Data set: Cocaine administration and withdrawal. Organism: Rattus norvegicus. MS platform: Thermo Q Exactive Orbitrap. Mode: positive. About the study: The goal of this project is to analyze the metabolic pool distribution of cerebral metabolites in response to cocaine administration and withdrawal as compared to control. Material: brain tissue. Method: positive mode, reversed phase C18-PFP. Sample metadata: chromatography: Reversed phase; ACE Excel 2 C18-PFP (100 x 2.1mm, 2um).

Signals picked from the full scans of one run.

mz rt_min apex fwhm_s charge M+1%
312.7 1.45 3.5e5 2 - -
468.4 1.45 3.0e5 3 1 10
268.1 1.45 2.8e5 2 - -
262.8 1.46 1.8e6 2 1 15
537.9 1.46 5.0e5 2 1 20
86.2 1.46 2.3e5 2 - -
132.1 1.47 3.6e7 2 1 6
252.2 1.47 2.9e5 2 1 14
262.1 1.47 2.6e5 3 - -
276.1 1.47 2.2e5 2 1 20
284.1 1.50 1.5e6 1 1 14
551.8 1.50 7.3e5 2 1 23
269.0 1.50 3.3e6 1 1 11
536.8 1.50 2.4e6 1 1 18
402.8 1.51 1.4e6 2 1 17
135.1 1.51 2.6e7 2 1 7
399.8 1.51 8.5e5 2 1 17
265.8 1.52 1.3e6 2 1 14
132.2 1.53 3.8e7 2 1 6
262.8 1.53 1.6e6 2 1 16
86.3 1.53 1.7e5 2 - -
159.1 1.57 4.5e5 2 1 10
126.2 1.58 4.3e5 2 1 11
212.1 1.60 1.8e5 2 1 20
294.1 1.60 5.7e6 2 1 13
180.2 1.61 5.4e5 2 - -
371.1 1.62 1.2e6 2 1 18
288.1 1.62 3.2e5 2 1 16
285.0 1.64 2.6e5 2 1 17
183.1 1.66 2.2e5 2 - -
198.1 1.68 3.2e5 2 1 15
285.1 1.69 2.0e5 2 1 17
209.1 1.74 1.6e7 2 1 11
416.8 1.74 7.3e5 1 1 23
298.0 1.74 1.6e5 2 1 21
282.9 1.77 1.6e5 2 1 17
250.1 1.79 1.6e5 2 - -
290.2 1.81 2.1e5 2 1 15
360.1 1.85 3.2e5 2 1 18
239.1 1.85 2.0e5 2 1 15
